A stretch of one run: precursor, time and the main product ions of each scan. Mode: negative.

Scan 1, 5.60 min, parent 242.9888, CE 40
174.9553 100
242.9904 70
146.9602 69
128.9953 47
194.9872 45
222.9841 33
202.9962 28
223.0034 24
166.9918 24
116.9946 19
182.9896 16
118.9649 12
154.9948 12
156.9896 11
152.9954 10
175.0002 10
203.0141 9
92.9946 9

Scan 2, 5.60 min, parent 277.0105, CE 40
192.9893 100
212.9962 79
216.9915 62
188.9966 57
256.9881 52
237.0002 39
228.9889 32
168.9919 29
209.0051 28
140.9951 28
161.0031 27
257.0134 24
164.9978 20
116.9956 20
144.9910 19
128.9965 15
169.0088 14
173.0033 13

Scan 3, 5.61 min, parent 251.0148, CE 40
230.9867 100
182.9871 82
210.9845 64
116.9945 53
147.0054 26
142.9915 26
202.9926 26
207.1020 25
163.0006 22
80.9640 20
211.0025 19
231.0112 19
144.9896 17
166.9932 16
216.7490 16
154.9940 16
190.9954 15
167.0137 14

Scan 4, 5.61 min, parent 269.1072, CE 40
269.1071 100
116.9946 51
96.9589 51
164.9961 45
154.9917 32
182.9870 30
185.0025 29
248.9818 25
144.9898 17
220.9834 16
214.9603 16
228.9890 15
205.0115 13
249.0061 12
200.9985 10
132.9896 10
201.1129 9
108.9893 9

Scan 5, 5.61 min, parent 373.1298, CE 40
329.1395 100
373.1330 52
147.0441 28
284.1053 20
283.0973 14
121.0283 13
175.0752 11
160.0520 11
159.0444 10
161.0601 9
299.1286 8
148.0517 7
146.0359 7
109.0284 7
268.0768 6
343.1216 6
134.0372 5
136.0529 5

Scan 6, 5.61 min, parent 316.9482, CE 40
112.9845 100
214.7726 27
164.9961 20
192.9931 18
169.0069 17
212.9971 16
116.9946 14
233.0043 11
180.9740 11
128.9955 11
284.9742 11
256.9882 10
297.0011 10
149.0007 10
144.9895 10
232.9811 10
214.9926 10
166.9920 9

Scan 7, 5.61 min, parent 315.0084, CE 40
315.0081 100
191.0146 40
171.0053 38
215.8668 34
295.0040 30
230.9909 26
206.9870 26
211.0191 25
234.9848 24
254.9883 24
116.9945 21
178.9946 19
274.9934 18
151.0022 16
226.9959 16
166.9948 14
182.9888 14
213.0177 13

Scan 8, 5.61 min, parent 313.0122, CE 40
313.0166 100
300.9810 48
209.0048 47
188.9987 44
140.9948 39
216.9920 31
253.1110 30
229.0116 27
244.9882 27
164.9980 26
189.0183 26
252.9954 26
178.9940 26
206.9895 24
116.9958 24
161.0038 22
293.0127 22
249.0383 21

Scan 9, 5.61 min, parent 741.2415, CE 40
301.0042 100
176.0130 53
190.0288 46
205.0524 41
367.1094 41
287.2261 37
535.3121 37
51.9318 35
154.0337 34
73.8933 32
447.7747 31
283.1339 29

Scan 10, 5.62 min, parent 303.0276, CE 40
284.9745 100
268.9434 23
170.9890 10
216.9895 9
154.9923 7
282.9864 7
92.9947 7
178.9947 6
128.9957 6
199.0021 6
179.0143 5
111.0052 5
142.9915 5
262.9983 4
266.9681 4
214.9960 4
238.9975 4
194.9896 4

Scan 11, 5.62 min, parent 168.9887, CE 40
168.9890 100
128.9948 19
149.0029 10
92.9947 4
148.9867 4
120.9895 3
119.0116 2
68.9950 2
140.9973 1
99.0050 1
149.0425 1
93.0140 1
104.9956 1
101.0200 1
165.1609 1
121.0098 1
129.0363 1

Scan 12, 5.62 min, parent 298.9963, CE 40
195.0095 100
194.9893 91
166.9944 80
175.0027 77
116.9948 77
214.9960 76
218.9875 76
238.9954 71
269.0463 69
182.9892 64
190.9936 61
147.0057 58
154.9955 56
284.0734 54
170.9872 53
279.0184 52
128.9949 48
197.0055 46

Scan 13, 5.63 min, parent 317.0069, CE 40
112.9846 100
317.0082 26
169.0073 17
164.9960 17
192.9934 16
213.0001 15
116.9946 14
233.0044 12
180.9744 12
284.9738 12
297.0011 10
128.9952 10
166.9916 10
256.9884 10
144.9902 9
276.9922 9
214.9933 8
228.9900 8

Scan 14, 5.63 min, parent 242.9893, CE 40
174.9555 100
242.9911 89
128.9957 87
146.9603 69
194.9892 46
222.9843 40
202.9960 27
223.0029 24
166.9922 23
130.9916 18
182.9897 17
118.9654 16
116.9948 16
154.9943 13
152.9958 13
175.0966 13
146.9869 11
195.0079 10

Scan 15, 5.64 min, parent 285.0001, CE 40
216.9894 100
244.9876 79
268.9433 73
264.9951 65
154.9916 63
220.9865 54
178.9920 53
180.9927 43
128.9951 40
224.9985 35
146.9863 34
181.0105 34
132.9895 32
152.9957 30
116.9945 28
140.9949 23
161.0034 22
176.9985 21

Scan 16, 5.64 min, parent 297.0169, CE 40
256.9875 100
216.9915 99
188.9966 80
228.9891 73
236.9979 68
277.0205 54
192.9909 46
116.9946 46
276.9915 44
267.0668 41
209.0054 39
212.9997 39
190.9920 38
169.0094 38
209.0295 37
257.0147 37
248.9993 37
144.9915 33

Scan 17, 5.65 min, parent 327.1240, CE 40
297.0777 100
312.1000 44
279.0669 41
309.1126 38
294.0900 24
121.0283 20
261.0567 19
218.9900 18
251.0701 15
267.0704 13
146.9396 13
283.1037 13
246.9850 12
147.0462 12
269.0856 12
266.9929 12
154.9945 11
135.0457 10

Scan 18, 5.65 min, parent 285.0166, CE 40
244.9830 100
154.9918 90
216.9895 85
264.9953 74
178.9920 74
268.9430 69
220.9863 64
146.9869 47
181.0103 46
128.9953 44
132.9899 39
116.9948 37
161.0034 36
180.9924 36
152.9955 32
92.9947 31
200.9990 29
94.9936 29

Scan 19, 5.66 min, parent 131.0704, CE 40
62.3622 100
85.5552 67
67.9821 64
52.9454 61

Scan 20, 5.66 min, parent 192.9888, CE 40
192.9892 100
134.0363 64
178.0264 25
149.0963 12
149.0599 11
172.9848 7
152.9957 7
144.9897 6
173.0025 6
137.0234 5
132.9896 4
116.9948 3
164.9964 3
117.0334 3
104.9947 2
153.0142 2
121.0647 2
173.0212 1

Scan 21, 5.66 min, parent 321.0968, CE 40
253.1082 100
321.0984 68
175.0396 34
213.8423 32
191.1074 27
209.1179 24
134.0365 23
165.0911 23
160.0157 22
128.9955 21
197.0029 19
147.0806 19
300.9947 18
176.9965 17
193.0500 16
161.0238 12
217.0099 10
166.9925 9

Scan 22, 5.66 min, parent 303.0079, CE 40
284.9743 100
268.9430 24
216.9896 15
170.9888 15
282.9860 13
178.9945 13
199.0013 11
128.9955 11
214.9933 9
166.9925 9
92.9946 9
242.9916 8
262.9936 8
154.9940 8
179.0138 7
102.9989 7
194.9895 7
132.9912 7

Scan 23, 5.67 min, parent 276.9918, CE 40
192.9889 100
276.9946 21
212.9959 20
256.9880 18
188.9990 17
216.9910 16
236.9974 15
228.9889 13
128.9958 10
257.0129 9
140.9949 8
262.0496 8
217.0533 7
168.9918 7
161.0038 6
209.0034 6
190.9950 6
96.9601 5

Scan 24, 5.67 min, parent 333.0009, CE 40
333.0040 100
209.0028 82
188.9965 80
287.0541 66
229.0121 61
193.0496 47
134.0361 41
215.0325 37
161.0013 35
249.0184 34
285.0777 31
200.0086 31
215.9036 30
140.9949 29
181.0102 27
312.9963 25
116.9943 22
182.9867 20

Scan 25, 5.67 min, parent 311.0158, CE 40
96.9589 100
174.9554 95
146.9603 47
201.1490 34
231.1602 25
290.9935 23
250.9963 20
178.9945 20
296.0685 19
202.9930 18
121.0285 16
223.0032 15
207.0095 15
270.9865 15
194.9893 14
204.9927 14
281.0493 13
187.0031 12

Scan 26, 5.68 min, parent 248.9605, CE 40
112.9845 100
228.9936 22
188.9968 13
116.9946 13
209.0053 12
180.9929 11
182.9867 10
229.0131 10
200.9972 9
164.9982 9
140.9949 8
161.0034 8
154.9919 7
208.9877 6
132.9896 6
221.0042 5
118.9933 5
181.0478 5

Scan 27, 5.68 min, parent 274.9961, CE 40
274.9997 100
161.0022 86
120.9895 71
140.9955 50
231.0060 35
206.9897 32
92.9945 29
254.9912 28
170.9888 28
178.9927 23
210.9998 23
190.9952 21
234.9844 20
214.9933 19
142.9917 18
235.0048 16
226.9935 15
255.0167 13

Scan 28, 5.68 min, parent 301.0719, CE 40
301.0764 100
286.0484 44
285.0406 26
197.0028 25
176.9965 21
269.0461 13
128.9949 13
282.9960 11
217.0120 11
156.9902 10
280.9896 10
243.0293 9
257.0459 9
232.9828 8
194.9874 7
166.9925 7
260.9824 7
149.0009 6

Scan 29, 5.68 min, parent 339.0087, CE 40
339.0096 100
214.9930 98
216.8481 82
194.9889 72
166.9922 62
128.9952 52
116.9947 50
187.0001 40
235.0027 37
202.9947 36
204.9913 35
92.9953 35
298.9977 34
250.9967 34
319.0065 31
140.9970 28
152.9964 28
164.9977 27

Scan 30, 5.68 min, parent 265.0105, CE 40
193.0499 100
134.0364 91
175.0394 88
216.9891 85
244.9873 74
178.9920 51
224.9976 47
245.0077 40
204.9913 40
89.0233 39
160.0158 37
176.9964 31
128.9949 22
149.0599 22
156.9920 19
197.0051 16
116.9947 16
96.9591 16

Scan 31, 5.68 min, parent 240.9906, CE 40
220.9863 100
154.9917 83
240.9929 61
157.0071 42
221.0057 42
200.9974 39
137.0010 35
104.9945 24
180.9925 23
192.9917 21
173.0031 18
116.9945 18
152.9951 16
177.0156 15
92.9945 13
170.9886 12
144.9892 9
172.9859 7

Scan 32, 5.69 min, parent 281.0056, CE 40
240.9892 100
197.0029 82
261.0024 80
176.9981 73
116.9948 62
232.9867 57
166.9918 56
128.9947 56
194.9876 49
212.9995 48
164.9978 39
192.9926 39
204.9911 38
144.9900 37
233.0089 36
221.0073 35
260.9789 35
170.9870 35

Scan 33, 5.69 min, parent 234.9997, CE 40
214.9934 100
194.9874 86
235.0034 80
166.9921 67
128.9947 42
116.9947 26
195.0082 18
215.0128 17
187.0014 15
206.9883 14
175.0003 10
68.9952 10
151.0190 9
167.0127 8
140.9950 8
191.1067 8
178.9944 8
92.9956 7

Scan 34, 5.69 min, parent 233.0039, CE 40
233.0075 100
116.9947 67
213.0003 54
166.9920 50
204.9893 45
192.9936 34
164.9983 30
165.0552 20
144.9899 17
185.0046 17
213.0183 16
172.9872 16
193.0110 12
147.0445 11
173.0039 10
128.9968 8
205.0088 7
165.0174 7

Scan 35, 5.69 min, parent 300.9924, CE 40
286.0485 100
285.0405 61
300.9969 57
269.0457 32
197.0027 25
243.0297 24
176.9964 24
257.0457 19
128.9950 14
239.0345 13
280.9893 13
217.0117 12
215.0343 12
194.9869 12
268.0380 12
232.9831 11
156.9899 11
271.0247 11

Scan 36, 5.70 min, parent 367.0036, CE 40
178.9918 100
367.0030 77
242.9919 73
198.9992 71
194.9901 69
217.0838 66
321.0776 64
262.9985 59
128.9958 49
219.0085 49
347.0023 48
115.0771 45
214.9958 43
336.1060 42
337.0777 40
166.9942 37
222.9846 34
300.9967 33

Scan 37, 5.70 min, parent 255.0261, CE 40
214.9965 100
194.9898 77
166.9945 61
235.0022 58
170.9892 58
151.0165 38
128.9946 36
215.0154 32
206.9898 32
142.9919 29
140.9948 28
178.9945 28
187.0022 27
195.0087 27
92.9946 25
217.9557 22
190.9955 21
116.9962 21

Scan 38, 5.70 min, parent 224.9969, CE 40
208.9759 100
204.9896 72
176.9963 14
156.9900 12
92.9953 9
184.9867 9
74.9896 8
128.9951 8
207.1024 6
59.0127 6
185.0048 6
140.9957 5
181.1226 5
164.9982 5
150.9882 5
154.9917 5
157.0862 4
68.9945 4

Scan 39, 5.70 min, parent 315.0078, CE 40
315.0089 100
206.9872 28
234.9814 26
191.0131 23
254.9871 23
171.0059 23
274.9927 20
295.0045 19
178.9917 18
211.0198 17
266.9852 14
226.9934 13
116.9951 12
190.9931 10
186.9994 9
140.9954 9
143.0113 9
228.9905 9

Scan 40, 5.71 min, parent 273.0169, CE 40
205.0479 100
169.0076 44
232.9872 29
149.0011 19
252.9941 19
189.0138 19
258.0532 17
128.9948 17
212.9974 15
166.9922 13
204.9896 13
116.9948 12
233.0074 12
253.0197 10
185.0042 10
243.0304 9
92.9946 8
205.0126 7

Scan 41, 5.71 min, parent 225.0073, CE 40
225.0087 100
208.9759 75
204.9895 49
176.9964 9
156.9899 7
92.9956 6
128.9948 6
74.9895 6
150.9879 4
184.9873 4
207.1024 4
208.9553 4
185.0050 3
181.1225 3
59.0127 3
164.9985 3
140.9955 3
157.0866 3

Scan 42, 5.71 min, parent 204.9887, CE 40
204.9895 100
164.9963 19
116.9947 14
185.0051 14
144.9899 7
156.9919 6
137.0012 6
190.0265 6
154.9920 5
68.9946 5
184.9866 4
128.9948 4
176.9986 4
92.9946 3
157.0101 3
185.0237 3
75.0076 2
162.0320 2

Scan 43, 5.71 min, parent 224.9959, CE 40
208.9760 100
204.9895 65
176.9964 11
156.9920 9
74.9896 8
92.9955 7
128.9949 6
150.9881 6
184.9871 5
207.1027 4
208.9550 4
185.0051 4
140.9954 4
181.1227 4
59.0127 4
154.9919 4
164.9966 3
208.9447 3

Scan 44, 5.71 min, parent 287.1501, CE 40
287.1502 100
59.0127 47
200.0087 38
182.9870 37
227.1286 34
202.9933 29
116.9947 27
215.0323 26
223.0395 19
266.9919 16
154.9936 16
133.0285 15
226.9935 13
269.1399 12
218.9896 11
178.9945 11
223.0003 11
206.9893 10

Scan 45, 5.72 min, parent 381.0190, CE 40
213.9820 100
193.0081 50
173.0010 44
300.9894 44
216.9903 43
237.0012 40
213.0169 31
209.0054 31
188.9985 30
257.0089 29
140.9964 27
340.9973 27
361.0098 24
213.9562 22
161.0035 22
256.9858 22
228.9917 22
229.0122 20

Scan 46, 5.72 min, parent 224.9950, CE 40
208.9760 100
204.9895 62
176.9964 10
156.9920 8
74.9896 7
150.9880 7
92.9955 6
128.9949 6
207.1020 5
184.9872 4
208.9549 4
154.9939 4
185.0052 4
164.9983 3
181.1225 3
140.9960 3
208.9449 3
59.0127 3

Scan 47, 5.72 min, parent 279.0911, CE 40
279.0907 100
96.9590 96
238.9945 24
218.9901 21
190.9947 21
259.0044 18
199.1335 17
215.1785 16
211.0012 11
192.9919 9
116.9946 8
194.9892 7
230.9901 7
182.9890 7
199.0010 7
231.0113 7
166.9945 6
175.0028 6

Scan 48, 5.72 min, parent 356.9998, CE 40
135.0442 100
179.0344 38
215.0027 27
134.0364 23
133.0285 20
232.9828 18
177.0207 14
178.0271 12
164.0477 12
179.0706 12
268.9880 12
204.9893 11
149.0247 10
313.1127 10
336.9997 9
276.9957 9
273.0010 8
137.0246 8

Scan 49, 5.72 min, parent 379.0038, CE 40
174.9556 100
146.9602 48
242.9449 21
274.9997 21
178.9930 20
214.8965 18
226.9968 16
206.9898 15
140.9968 14
211.0020 14
358.9973 14
254.9925 13
234.9850 13
128.9968 13
338.9980 13
231.0090 13
190.9949 12
214.9952 11

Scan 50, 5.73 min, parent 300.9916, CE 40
286.0486 100
285.0406 56
197.0029 32
269.0458 26
176.9965 24
243.0298 22
257.0457 17
280.9892 16
96.9590 15
128.9950 15
217.0115 13
282.9949 13
239.0349 13
194.9874 12
232.9824 12
260.9823 12
268.0378 11
271.0250 11

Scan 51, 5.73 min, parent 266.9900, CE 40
266.9927 100
178.9925 69
206.9897 60
226.9940 56
247.0027 52
96.9590 45
140.9949 29
199.0017 26
136.9846 24
116.9947 22
182.9891 20
128.9956 20
151.0004 18
218.9862 17
146.9868 16
190.9923 15
238.9973 15
207.0084 14

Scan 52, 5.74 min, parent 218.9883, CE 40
178.9923 100
199.0014 95
218.9898 80
170.9871 56
198.9832 43
132.9898 35
190.9942 17
142.9918 16
104.9947 13
128.9949 12
154.9920 11
171.0072 10
179.0125 9
92.9948 7
150.9995 7
115.0354 6
159.0073 6
155.0114 6

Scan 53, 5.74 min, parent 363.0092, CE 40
363.0048 100
190.9946 40
238.9915 38
214.9821 37
219.0072 33
259.0041 29
342.9941 28
199.0003 27
218.9894 27
214.9564 26
171.0077 26
155.0127 24
211.0024 24
178.9955 23
214.9985 23
158.9794 22
302.9957 21
239.0174 21

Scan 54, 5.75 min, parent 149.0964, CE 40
149.0977 100
122.1042 61
101.3128 58

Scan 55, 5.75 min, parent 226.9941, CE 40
178.9922 100
206.9893 97
142.9917 82
226.9958 68
186.9995 65
210.9731 61
207.0083 54
140.9948 51
166.9924 50
162.9982 41
116.9947 27
92.9945 24
158.9775 23
159.0054 22
128.9949 22
59.0126 18
130.9826 18
139.1119 18

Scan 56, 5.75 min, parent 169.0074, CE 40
128.9948 100
169.0096 92
149.0027 48
120.9896 18
148.9865 17
92.9946 15
140.9953 11
68.9945 8
99.0040 7
119.0105 7
121.0084 6
104.9949 5
125.0974 3
129.0159 3
90.9986 3
97.0656 2
70.9930 2
102.9988 2

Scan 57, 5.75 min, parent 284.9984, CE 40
216.9892 100
244.9874 91
264.9950 86
178.9920 68
154.9917 46
224.9978 38
128.9952 35
220.9864 34
181.0101 33
161.0032 30
140.9947 29
256.9839 27
116.9950 26
176.9980 26
146.9867 26
245.0079 25
197.0046 24
204.9913 24

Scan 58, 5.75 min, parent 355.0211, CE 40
210.9993 100
190.9924 91
231.0077 86
217.1039 66
204.9891 54
287.0579 44
215.0350 42
335.0118 41
183.0074 38
314.9953 38
274.9993 37
202.9951 35
200.0113 33
92.9955 32
311.0982 32
294.9877 31
270.9847 29
154.9938 28

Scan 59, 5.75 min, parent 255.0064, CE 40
214.9933 100
194.9892 74
235.0025 53
166.9940 47
170.9885 34
206.9877 33
128.9949 32
211.1337 31
140.9952 28
195.0083 24
151.0168 23
178.9921 23
215.0144 21
142.9919 21
190.9948 20
187.0016 19
92.9947 19
116.9944 17

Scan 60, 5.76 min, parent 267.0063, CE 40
178.9921 100
226.9936 99
206.9872 94
247.0023 88
96.9590 59
140.9947 49
199.0013 46
136.9847 41
218.9897 35
116.9946 31
128.9953 29
214.9857 25
238.9933 25
151.0004 25
190.9943 24
182.9891 24
207.0079 18
227.0140 17

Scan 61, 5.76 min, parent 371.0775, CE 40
121.0285 100
343.0830 97
108.0204 97
247.0247 96
284.0696 95
178.9946 89
226.9946 84
191.0340 81
328.0593 71
134.0370 67
217.1590 64
247.0024 61
206.9898 58
241.0542 52
59.0132 51
128.9974 50
140.9968 50
71.0134 49

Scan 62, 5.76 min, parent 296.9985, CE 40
256.9876 100
276.9947 71
296.9979 71
228.9922 69
282.0572 48
236.9974 43
216.9910 39
188.9984 37
248.9969 31
116.9946 30
140.9952 27
264.0787 26
190.9926 25
209.0028 25
257.0161 24
169.0096 21
229.0127 21
149.0980 20

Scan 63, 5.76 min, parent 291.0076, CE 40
186.9984 100
166.9920 69
207.0050 54
116.9947 27
250.9946 24
271.0067 22
227.0124 20
202.9928 18
230.9911 17
204.9893 13
223.0643 11
223.0026 9
182.9893 9
130.9917 8
154.9943 8
216.8834 8
208.0375 8
92.9947 6

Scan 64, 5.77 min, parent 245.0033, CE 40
180.9888 100
204.9897 41
224.9961 26
216.9891 15
178.9921 15
176.9986 10
128.9949 8
156.9920 8
205.0099 7
184.9872 7
225.0143 5
185.0046 5
197.0052 4
68.9953 4
140.9947 3
154.9921 3
180.9636 3
161.0035 3

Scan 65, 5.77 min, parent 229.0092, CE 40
229.0123 100
188.9966 66
209.0054 64
161.0011 39
140.9949 36
92.9946 29
180.9920 25
208.9859 24
181.0100 23
142.9916 22
168.9918 17
159.0061 11
152.9955 9
170.9850 7
132.9900 7
160.9867 7
116.9944 7
112.9846 7

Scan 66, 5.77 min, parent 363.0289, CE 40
217.2532 100
190.9946 94
218.9890 85
238.9908 71
239.0185 62
219.0098 61
302.9949 53
171.0077 50
342.9983 49
214.9957 47
116.9962 47
259.0015 45
178.9956 43
199.0024 41
226.9964 39
158.9788 36
211.0014 36
175.0193 36

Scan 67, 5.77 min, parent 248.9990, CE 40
112.9846 100
248.9994 34
228.9918 24
116.9947 13
188.9968 12
182.9870 11
209.0045 10
178.9932 9
229.0120 9
161.0023 8
180.9917 7
140.9949 7
92.9946 7
200.9980 6
154.9913 5
208.9865 5
164.9968 5
132.9898 5

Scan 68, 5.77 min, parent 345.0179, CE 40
229.1442 100
211.1337 99
221.0062 52
324.9989 50
200.9996 49
256.9883 44
171.1025 41
192.9920 37
228.9896 36
284.9845 33
173.0038 32
180.9927 31
241.0131 30
304.9941 29
218.9898 28
190.9952 28
276.9951 25
305.0087 25

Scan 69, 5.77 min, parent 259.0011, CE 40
174.9983 100
154.9919 95
259.0012 81
238.9941 66
195.0047 43
190.9946 42
218.9898 41
192.9890 32
199.0025 22
214.7661 19
170.9887 17
145.0072 16
142.9919 15
219.0092 14
178.9930 14
211.0019 14
102.9477 13
191.0148 13

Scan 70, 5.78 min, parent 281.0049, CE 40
240.9940 100
261.0026 91
232.9872 64
176.9964 60
197.0029 56
116.9948 55
166.9919 53
192.9925 53
194.9869 52
128.9967 49
220.9870 47
212.9965 45
146.9891 43
204.9920 43
96.9590 43
216.8371 40
200.9975 40
154.9916 40

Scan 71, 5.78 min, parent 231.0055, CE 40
182.9870 100
190.9924 75
116.9947 73
211.0020 55
210.9840 42
202.9933 21
162.9983 20
140.9947 18
142.9919 17
171.1019 16
154.9917 14
170.9894 13
215.1260 12
144.9899 11
147.0057 11
166.9942 10
171.0079 10
92.9957 7

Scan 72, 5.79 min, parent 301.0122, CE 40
197.0028 100
282.9952 90
286.0484 79
176.9965 71
280.9897 60
232.9825 57
194.9874 46
128.9950 46
96.9590 43
217.0120 42
240.9893 42
166.9922 40
260.9820 38
252.9890 36
116.9947 35
156.9904 33
216.9910 31
212.9977 30

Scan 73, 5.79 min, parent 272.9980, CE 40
232.9871 100
169.0073 85
252.9940 65
233.0071 50
204.9919 47
166.9920 46
212.9974 42
214.9683 38
116.9946 35
185.0040 35
149.0010 34
253.0201 31
189.0166 29
128.9947 28
205.0481 25
258.0541 24
205.0110 22
164.9975 20

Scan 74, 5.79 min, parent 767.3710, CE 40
300.9925 100
144.9283 23
98.8565 23
501.1458 21
534.7176 21

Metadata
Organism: Triticum aestivum
MS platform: Thermo Q Exactive HF-X Orbitrap
Method: negative polarity, C18
Strain: Zhengmai 7698
Material: grain
Extract: 80% methanol
Run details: cultivar: ZM7698; sample source: wheat grains
Project: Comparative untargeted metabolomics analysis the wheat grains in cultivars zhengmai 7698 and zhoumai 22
